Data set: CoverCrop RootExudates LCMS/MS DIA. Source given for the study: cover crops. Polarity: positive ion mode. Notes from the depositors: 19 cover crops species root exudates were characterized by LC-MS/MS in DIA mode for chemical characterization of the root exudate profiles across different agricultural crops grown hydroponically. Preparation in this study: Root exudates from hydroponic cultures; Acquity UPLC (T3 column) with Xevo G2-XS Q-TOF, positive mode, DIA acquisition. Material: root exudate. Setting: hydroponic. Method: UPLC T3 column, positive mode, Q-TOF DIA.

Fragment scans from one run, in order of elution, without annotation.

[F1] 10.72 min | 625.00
intense (> 30 %): [355.282 / 575.285]
moderate (10–30 %): [98.962 / 100.076 / 201.047 / 279.094 / 292.264 / 304.265 / 311.252 / 374.302 / 385.179 / 399.309 / 404.247 / 431.221 / 466.222 / 473.344 / 576.287 / 591.259]
faint (≤ 10 %): [84.960 / 100.957 / 133.087 / 274.159 / 280.265 / 296.239 / 301.076 / 305.247 / 308.240 / 310.254 / 316.265 / 342.316 / 356.287 / 441.266 / 459.308 / 467.306 / 489.320 / 577.287]

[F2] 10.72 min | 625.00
intense (> 30 %): [355.283 / 575.285]
moderate (10–30 %): [98.962 / 201.047 / 279.094 / 292.265 / 304.263 / 374.303 / 385.179 / 399.309 / 431.221 / 466.222 / 473.343 / 576.288 / 591.259]
faint (≤ 10 %): [95.086 / 100.076 / 100.958 / 274.160 / 280.264 / 305.245 / 310.253 / 311.254 / 316.264 / 342.317 / 356.287 / 365.267 / 404.246 / 443.334 / 459.308 / 467.308 / 474.348 / 489.320 / 521.342 / 523.400 / 577.286]

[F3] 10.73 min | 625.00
intense (> 30 %): [355.284 / 575.285]
moderate (10–30 %): [98.962 / 201.048 / 279.095 / 292.266 / 374.304 / 385.180 / 399.309 / 431.222 / 466.223 / 473.344 / 576.288 / 591.260]
faint (≤ 10 %): [100.076 / 100.958 / 124.087 / 274.161 / 304.264 / 305.249 / 310.254 / 311.251 / 316.264 / 342.318 / 356.287 / 365.270 / 387.253 / 404.247 / 441.266 / 443.334 / 459.309 / 467.309 / 474.347 / 489.322 / 523.401 / 577.286]

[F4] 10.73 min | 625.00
intense (> 30 %): [355.283 / 575.285]
moderate (10–30 %): [98.962 / 201.047 / 279.094 / 304.264 / 374.304 / 385.180 / 399.310 / 431.222 / 466.222 / 473.343 / 576.289 / 591.258]
faint (≤ 10 %): [95.086 / 100.076 / 256.264 / 292.265 / 305.249 / 310.255 / 316.264 / 324.270 / 342.315 / 347.257 / 356.287 / 365.269 / 387.254 / 404.247 / 441.266 / 443.335 / 459.310 / 467.309 / 474.347 / 489.320 / 523.399 / 577.287]

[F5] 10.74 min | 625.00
intense (> 30 %): [355.283 / 575.284]
moderate (10–30 %): [98.962 / 201.047 / 279.094 / 374.304 / 385.180 / 399.309 / 441.267 / 473.345 / 576.288 / 591.259]
faint (≤ 10 %): [84.960 / 100.076 / 100.958 / 124.088 / 256.264 / 292.264 / 301.076 / 304.264 / 305.248 / 310.253 / 316.265 / 342.317 / 347.259 / 365.270 / 387.252 / 429.319 / 431.222 / 443.335 / 466.223 / 467.307 / 474.348 / 489.320 / 577.287 / 613.515]

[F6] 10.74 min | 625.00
intense (> 30 %): [575.285]
moderate (10–30 %): [98.962 / 201.047 / 279.095 / 355.283 / 374.304 / 385.179 / 399.309 / 441.268 / 467.308 / 473.345 / 489.319 / 576.289 / 591.259]
faint (≤ 10 %): [84.960 / 95.086 / 100.075 / 100.957 / 256.265 / 292.264 / 304.264 / 305.247 / 310.255 / 316.264 / 324.269 / 342.315 / 375.306 / 387.255 / 413.288 / 429.321 / 431.225 / 443.336 / 466.222 / 474.346 / 577.287 / 613.517]

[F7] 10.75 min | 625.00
intense (> 30 %): [575.285]
moderate (10–30 %): [98.962 / 201.047 / 279.095 / 304.265 / 355.283 / 374.304 / 385.180 / 399.308 / 467.310 / 473.344 / 489.319 / 576.288 / 591.258 / 613.517]
faint (≤ 10 %): [84.960 / 95.086 / 100.076 / 100.958 / 124.087 / 256.264 / 292.264 / 301.076 / 305.247 / 308.239 / 316.265 / 342.317 / 375.304 / 413.288 / 429.319 / 441.265 / 443.333 / 466.222 / 474.346 / 487.361 / 577.286]

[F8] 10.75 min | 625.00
intense (> 30 %): [374.304 / 575.285]
moderate (10–30 %): [98.962 / 201.047 / 279.094 / 304.265 / 355.284 / 385.180 / 399.309 / 443.335 / 467.309 / 473.345 / 489.320 / 576.288 / 591.258 / 613.517]
faint (≤ 10 %): [95.086 / 100.076 / 124.966 / 256.265 / 292.265 / 298.254 / 305.246 / 308.236 / 342.316 / 375.307 / 413.233 / 413.289 / 429.261 / 429.317 / 467.811 / 474.346 / 487.361 / 501.333 / 562.370 / 577.285]

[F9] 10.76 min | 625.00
intense (> 30 %): [374.303 / 575.285]
moderate (10–30 %): [98.962 / 201.047 / 279.095 / 292.265 / 304.266 / 355.283 / 385.179 / 399.310 / 443.335 / 467.309 / 473.344 / 489.320 / 576.289 / 591.258 / 613.516]
faint (≤ 10 %): [95.086 / 100.077 / 100.957 / 298.254 / 301.078 / 305.248 / 311.251 / 322.253 / 342.316 / 375.306 / 413.231 / 413.289 / 429.320 / 467.810 / 487.361 / 501.333 / 519.306 / 577.286 / 614.523]

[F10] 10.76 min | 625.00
intense (> 30 %): [374.304 / 575.286]
moderate (10–30 %): [98.962 / 100.076 / 201.047 / 279.095 / 292.264 / 304.264 / 355.285 / 385.180 / 399.310 / 443.335 / 467.310 / 473.344 / 489.320 / 501.333 / 519.308 / 576.288 / 591.259 / 613.516]
faint (≤ 10 %): [84.960 / 95.086 / 100.958 / 296.238 / 305.249 / 311.252 / 324.269 / 342.317 / 375.307 / 413.230 / 429.322 / 457.317 / 467.811 / 474.348 / 487.360 / 577.286]

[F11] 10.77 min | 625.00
intense (> 30 %): [374.304 / 575.285]
moderate (10–30 %): [98.962 / 201.048 / 279.095 / 292.265 / 304.265 / 355.284 / 375.307 / 385.179 / 399.309 / 443.336 / 457.322 / 467.308 / 473.343 / 519.307 / 576.288 / 591.259]
faint (≤ 10 %): [95.087 / 100.076 / 100.958 / 124.088 / 305.246 / 308.239 / 311.253 / 342.316 / 413.231 / 467.810 / 487.274 / 487.361 / 489.319 / 501.336 / 520.313 / 572.292 / 577.288 / 613.516]

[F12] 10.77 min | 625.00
intense (> 30 %): [374.304 / 473.341 / 519.307 / 575.286]
moderate (10–30 %): [98.962 / 100.076 / 201.048 / 279.094 / 292.265 / 304.265 / 355.283 / 375.307 / 385.178 / 399.310 / 443.335 / 457.326 / 467.309 / 487.274 / 487.361 / 497.325 / 520.309 / 541.290 / 572.289 / 576.289 / 591.258]
faint (≤ 10 %): [95.086 / 109.102 / 301.076 / 305.248 / 310.254 / 342.317 / 413.232 / 467.811 / 501.332 / 574.287 / 577.287]

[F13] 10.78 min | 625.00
intense (> 30 %): [374.304 / 473.337 / 519.307 / 575.285]
moderate (10–30 %): [95.086 / 98.962 / 100.076 / 109.102 / 135.045 / 201.047 / 279.095 / 292.265 / 304.265 / 336.259 / 342.316 / 355.284 / 375.306 / 385.178 / 399.309 / 429.262 / 429.327 / 443.335 / 457.326 / 467.308 / 467.812 / 487.273 / 497.324 / 501.337 / 520.310 / 541.288 / 572.291 / 574.289 / 576.287 / 591.258 / 611.320]
faint (≤ 10 %): [251.048]

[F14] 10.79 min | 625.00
intense (> 30 %): [374.304 / 457.328 / 467.309 / 473.334 / 519.307 / 572.290 / 575.284]
moderate (10–30 %): [95.086 / 98.962 / 100.076 / 109.102 / 135.045 / 201.047 / 251.048 / 279.095 / 292.266 / 304.265 / 342.315 / 355.282 / 385.179 / 399.308 / 429.261 / 429.332 / 443.335 / 467.810 / 487.272 / 487.357 / 497.324 / 513.290 / 520.310 / 541.289 / 573.295 / 574.287 / 576.287 / 591.259 / 611.319]

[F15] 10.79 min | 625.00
intense (> 30 %): [279.094 / 429.262 / 457.326 / 467.309 / 473.331 / 519.307 / 572.288 / 575.284]
moderate (10–30 %): [95.086 / 98.962 / 100.076 / 109.102 / 124.087 / 135.044 / 201.047 / 251.048 / 292.264 / 304.264 / 342.316 / 355.283 / 374.304 / 385.179 / 399.310 / 429.328 / 443.333 / 467.810 / 474.330 / 487.273 / 487.360 / 497.325 / 520.310 / 541.289 / 573.293 / 574.287 / 576.288 / 619.314]

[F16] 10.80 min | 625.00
intense (> 30 %): [98.962 / 201.048 / 279.095 / 385.178 / 429.262 / 467.307 / 473.329 / 519.306 / 572.288 / 575.284]
moderate (10–30 %): [100.076 / 100.958 / 251.047 / 263.202 / 292.265 / 304.264 / 305.249 / 342.317 / 355.284 / 374.304 / 387.251 / 429.326 / 430.266 / 457.327 / 467.810 / 474.332 / 487.273 / 487.362 / 493.390 / 497.323 / 501.341 / 520.310 / 541.289 / 574.287 / 576.287 / 619.312]

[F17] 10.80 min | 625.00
intense (> 30 %): [98.962 / 201.048 / 256.265 / 263.201 / 279.095 / 304.265 / 355.284 / 385.178 / 387.252 / 429.263 / 457.327 / 467.308 / 473.330 / 519.307 / 572.289 / 575.285 / 619.313]
moderate (10–30 %): [95.086 / 100.076 / 100.958 / 109.102 / 124.088 / 251.048 / 292.264 / 311.252 / 322.255 / 330.315 / 342.317 / 399.310 / 429.322 / 430.266 / 467.810 / 493.390 / 497.324 / 501.340 / 520.311]

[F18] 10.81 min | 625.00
intense (> 30 %): [98.962 / 201.047 / 256.265 / 263.201 / 279.094 / 385.178 / 387.251 / 429.262 / 467.309 / 473.331 / 519.307 / 619.311]
moderate (10–30 %): [95.087 / 100.076 / 100.958 / 109.102 / 124.087 / 257.267 / 264.204 / 292.264 / 304.265 / 310.254 / 311.252 / 342.316 / 355.283 / 388.255 / 399.308 / 430.267 / 443.336 / 457.327 / 467.811 / 493.388 / 501.341 / 555.296 / 575.286 / 587.354]

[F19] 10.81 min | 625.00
intense (> 30 %): [256.265 / 263.202 / 387.252]
moderate (10–30 %): [98.962 / 201.047 / 257.268 / 279.094 / 368.427 / 385.179 / 429.262 / 467.309 / 473.333 / 619.311]
faint (≤ 10 %): [95.086 / 100.076 / 124.088 / 264.204 / 292.264 / 304.265 / 305.247 / 310.254 / 311.254 / 316.265 / 324.269 / 330.316 / 342.317 / 353.173 / 355.284 / 388.256 / 399.309 / 467.811 / 493.389 / 555.297 / 575.284 / 587.358 / 620.316]

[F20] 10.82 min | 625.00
intense (> 30 %): [256.265 / 368.426]
moderate (10–30 %): [257.268 / 263.201 / 369.429 / 385.179 / 387.251 / 619.312]
faint (≤ 10 %): [88.077 / 95.085 / 98.962 / 100.076 / 100.958 / 102.092 / 201.048 / 264.205 / 279.095 / 292.264 / 301.076 / 304.265 / 310.255 / 311.254 / 330.318 / 342.317 / 353.173 / 355.282 / 386.183 / 388.253 / 399.309 / 429.263 / 467.308 / 467.810 / 473.337 / 517.372 / 555.295 / 620.315]

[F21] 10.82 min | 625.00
intense (> 30 %): [256.264 / 368.426]
moderate (10–30 %): [257.268 / 263.201 / 369.429 / 385.179 / 619.311]
faint (≤ 10 %): [88.076 / 98.962 / 100.075 / 102.092 / 116.108 / 189.016 / 201.047 / 264.206 / 271.095 / 279.095 / 292.265 / 304.263 / 310.253 / 311.254 / 330.316 / 342.316 / 353.174 / 355.282 / 370.433 / 374.304 / 386.182 / 387.251 / 388.254 / 467.308 / 467.810 / 473.338 / 517.371 / 555.295 / 620.314]

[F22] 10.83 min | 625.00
intense (> 30 %): [256.265 / 368.426]
moderate (10–30 %): [257.268 / 369.430 / 619.312]
faint (≤ 10 %): [88.076 / 98.961 / 100.076 / 102.092 / 105.071 / 116.108 / 189.016 / 201.047 / 258.271 / 263.202 / 264.086 / 271.095 / 279.095 / 292.265 / 304.264 / 311.254 / 330.317 / 342.317 / 353.173 / 355.284 / 370.433 / 374.304 / 385.179 / 386.183 / 387.252 / 438.162 / 467.309 / 467.811 / 517.371 / 555.295 / 620.317]

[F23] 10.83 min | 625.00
intense (> 30 %): [256.265 / 368.426]
moderate (10–30 %): [257.268 / 369.430 / 619.312]
faint (≤ 10 %): [88.077 / 98.962 / 100.076 / 102.092 / 105.071 / 116.108 / 189.016 / 201.048 / 258.270 / 263.201 / 264.086 / 271.095 / 279.095 / 292.264 / 304.266 / 311.256 / 353.174 / 355.283 / 370.434 / 374.304 / 379.161 / 385.179 / 386.183 / 387.251 / 438.161 / 467.309 / 467.812 / 473.335 / 517.372 / 620.315 / 621.313]

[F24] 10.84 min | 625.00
intense (> 30 %): [256.265 / 368.427]
moderate (10–30 %): [369.430 / 619.311]
faint (≤ 10 %): [88.076 / 98.962 / 100.077 / 102.092 / 105.070 / 201.047 / 257.268 / 271.095 / 279.095 / 304.265 / 311.255 / 353.173 / 355.283 / 370.438 / 374.303 / 379.163 / 385.179 / 386.183 / 438.161 / 467.308 / 473.330 / 517.371 / 620.314 / 621.314]

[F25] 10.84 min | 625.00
intense (> 30 %): [368.426]
moderate (10–30 %): [256.265 / 369.430 / 619.311]
faint (≤ 10 %): [88.076 / 98.962 / 102.092 / 105.070 / 201.047 / 257.268 / 279.095 / 311.255 / 353.173 / 355.283 / 370.431 / 374.304 / 379.162 / 385.179 / 386.183 / 438.162 / 467.309 / 473.329 / 517.371 / 620.315 / 621.314]

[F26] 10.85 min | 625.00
intense (> 30 %): [368.426]
moderate (10–30 %): [256.265 / 369.429 / 385.180 / 619.312]
faint (≤ 10 %): [98.962 / 105.070 / 201.047 / 257.268 / 279.094 / 311.255 / 355.283 / 370.434 / 379.162 / 386.183 / 438.162 / 467.308 / 473.328 / 517.372 / 620.315 / 621.313]

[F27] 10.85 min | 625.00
intense (> 30 %): [368.426]
moderate (10–30 %): [256.264 / 369.429 / 385.180 / 619.311]
faint (≤ 10 %): [98.962 / 100.076 / 105.070 / 201.047 / 257.267 / 279.094 / 292.264 / 304.264 / 310.254 / 311.257 / 342.317 / 355.282 / 356.287 / 368.769 / 370.433 / 379.162 / 386.182 / 413.289 / 420.189 / 438.162 / 440.158 / 467.309 / 473.328 / 479.265 / 517.372 / 555.296 / 620.315 / 621.314 / 622.337 / 622.843]

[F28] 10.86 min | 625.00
intense (> 30 %): [368.426 / 619.312]
moderate (10–30 %): [369.430 / 385.180]
faint (≤ 10 %): [98.962 / 100.076 / 105.070 / 201.047 / 256.265 / 279.095 / 304.265 / 310.256 / 311.256 / 355.283 / 356.286 / 370.433 / 379.163 / 386.183 / 387.178 / 399.310 / 401.153 / 413.290 / 438.162 / 440.159 / 467.308 / 473.331 / 479.263 / 517.372 / 555.297 / 600.328 / 600.829 / 620.315 / 621.314 / 622.338 / 622.843 / 623.342]

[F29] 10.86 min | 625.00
intense (> 30 %): [368.426 / 619.312]
moderate (10–30 %): [355.283 / 369.430 / 385.179 / 620.315]
faint (≤ 10 %): [98.962 / 100.076 / 105.070 / 201.047 / 256.264 / 279.094 / 292.266 / 304.265 / 310.255 / 311.255 / 356.286 / 370.433 / 379.162 / 386.183 / 387.178 / 399.309 / 413.287 / 438.161 / 440.158 / 467.308 / 473.330 / 517.371 / 555.294 / 578.317 / 600.327 / 600.829 / 621.313 / 622.339 / 622.841 / 623.343]

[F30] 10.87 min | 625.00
intense (> 30 %): [368.426 / 385.179 / 619.311]
moderate (10–30 %): [105.071 / 355.283 / 369.430 / 620.314 / 622.340]
faint (≤ 10 %): [98.962 / 100.076 / 201.047 / 256.265 / 279.094 / 310.254 / 311.254 / 356.286 / 370.432 / 379.162 / 386.182 / 387.179 / 399.309 / 401.154 / 413.286 / 420.190 / 438.161 / 440.158 / 457.314 / 517.372 / 555.294 / 578.314 / 578.815 / 600.328 / 600.830 / 621.313 / 622.842 / 623.344]

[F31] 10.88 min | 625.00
intense (> 30 %): [368.426 / 385.179 / 619.311]
moderate (10–30 %): [105.071 / 355.283 / 369.430 / 399.309 / 600.328 / 620.316 / 622.339 / 622.843]
faint (≤ 10 %): [98.962 / 201.047 / 279.095 / 356.287 / 379.162 / 386.182 / 387.251 / 400.312 / 438.162 / 440.158 / 443.334 / 453.263 / 457.315 / 511.401 / 517.371 / 555.294 / 556.300 / 567.351 / 578.314 / 578.815 / 582.437 / 600.830 / 601.333 / 621.314 / 623.343]

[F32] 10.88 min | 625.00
intense (> 30 %): [368.426 / 385.180 / 399.309 / 619.311]
moderate (10–30 %): [105.071 / 355.283 / 369.430 / 386.183 / 438.161 / 457.314 / 517.373 / 578.314 / 600.328 / 600.829 / 620.315 / 622.339 / 622.843]
faint (≤ 10 %): [98.962 / 200.202 / 201.047 / 279.095 / 356.286 / 379.163 / 387.252 / 400.313 / 440.157 / 443.333 / 453.263 / 511.400 / 555.295 / 556.300 / 567.351 / 578.815 / 601.333 / 621.314 / 623.343]

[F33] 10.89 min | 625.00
intense (> 30 %): [368.426 / 385.179 / 399.309 / 619.311]
moderate (10–30 %): [105.071 / 200.201 / 355.283 / 369.429 / 379.162 / 386.183 / 387.251 / 400.312 / 438.161 / 443.334 / 457.315 / 517.371 / 556.301 / 578.314 / 578.816 / 600.326 / 600.829 / 620.315 / 622.338 / 622.842]
faint (≤ 10 %): [98.962 / 193.123 / 201.047 / 279.094 / 282.281 / 440.157 / 453.263 / 555.295 / 556.803 / 567.351 / 601.332 / 621.313]

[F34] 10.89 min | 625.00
intense (> 30 %): [200.202 / 368.426 / 385.180 / 399.309 / 443.334 / 619.311]
moderate (10–30 %): [105.071 / 201.047 / 279.095 / 282.280 / 355.283 / 369.430 / 379.163 / 386.182 / 387.251 / 400.313 / 438.161 / 457.314 / 517.371 / 556.300 / 556.803 / 567.352 / 578.314 / 578.816 / 600.327 / 600.829 / 620.315 / 622.340 / 622.843]
faint (≤ 10 %): [98.962 / 444.339 / 453.263 / 487.360 / 534.288 / 555.295 / 621.310]

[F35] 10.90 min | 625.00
intense (> 30 %): [105.071 / 200.202 / 282.280 / 368.426 / 385.179 / 399.309 / 443.335 / 619.311]
moderate (10–30 %): [98.962 / 201.047 / 279.095 / 355.283 / 369.429 / 379.162 / 386.182 / 387.251 / 400.312 / 438.162 / 444.338 / 457.315 / 487.361 / 517.372 / 534.288 / 556.300 / 556.803 / 578.315 / 578.816 / 600.328 / 600.830 / 620.315 / 622.339 / 622.841]
faint (≤ 10 %): [440.158 / 501.341 / 555.293 / 567.352]

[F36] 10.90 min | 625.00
intense (> 30 %): [105.071 / 200.202 / 282.280 / 368.426 / 385.179 / 399.309 / 443.335 / 619.311]
moderate (10–30 %): [98.962 / 201.048 / 201.205 / 279.095 / 355.283 / 369.429 / 379.162 / 386.182 / 400.312 / 438.162 / 444.339 / 457.316 / 487.361 / 501.340 / 531.388 / 556.301 / 578.314 / 578.815 / 600.329 / 600.828 / 620.315 / 622.340 / 622.841]
faint (≤ 10 %): [133.087 / 517.373 / 534.288 / 555.294 / 556.801]

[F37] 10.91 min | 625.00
intense (> 30 %): [200.202 / 282.280 / 368.426 / 385.179 / 399.309 / 443.335 / 487.361 / 619.311]
moderate (10–30 %): [98.962 / 105.070 / 133.087 / 201.047 / 279.094 / 355.282 / 369.430 / 379.162 / 386.182 / 400.312 / 438.162 / 444.338 / 488.364 / 501.341 / 531.388 / 556.299 / 578.314 / 578.817 / 600.328 / 600.829 / 620.314 / 622.339 / 622.843]
faint (≤ 10 %): [201.204 / 555.295 / 575.413 / 619.438 / 623.343]

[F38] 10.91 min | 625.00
intense (> 30 %): [200.202 / 355.283 / 368.426 / 385.180 / 399.309 / 443.335 / 487.362 / 619.311]
moderate (10–30 %): [105.071 / 133.087 / 201.048 / 279.095 / 282.280 / 369.430 / 379.162 / 386.183 / 400.312 / 438.161 / 444.339 / 488.366 / 501.341 / 531.387 / 556.301 / 575.414 / 578.315 / 578.816 / 600.327 / 600.830 / 619.439 / 622.341 / 622.842]
faint (≤ 10 %): [98.962 / 534.288 / 556.804 / 601.334 / 620.314]

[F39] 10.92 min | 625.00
intense (> 30 %): [200.202 / 355.283 / 368.426 / 385.179 / 399.309 / 443.335 / 487.362 / 531.387]
moderate (10–30 %): [98.962 / 105.070 / 133.087 / 201.047 / 279.094 / 282.281 / 369.429 / 379.161 / 386.182 / 400.312 / 438.162 / 444.338 / 488.365 / 501.340 / 532.392 / 545.368 / 556.302 / 575.414 / 578.314 / 578.816 / 600.327 / 600.829 / 619.312 / 619.440 / 622.340 / 622.842]
faint (≤ 10 %): [556.803 / 576.417]

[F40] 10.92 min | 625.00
intense (> 30 %): [368.425 / 385.179 / 399.309 / 443.335 / 487.362 / 531.388 / 575.414]
moderate (10–30 %): [98.962 / 105.070 / 133.088 / 200.202 / 201.047 / 279.094 / 282.279 / 355.283 / 369.429 / 379.163 / 386.183 / 400.313 / 438.162 / 444.339 / 488.365 / 501.343 / 532.392 / 545.368 / 556.301 / 556.803 / 576.418 / 578.315 / 578.816 / 600.328 / 600.828 / 619.313 / 619.440 / 622.339]
faint (≤ 10 %): [534.288]
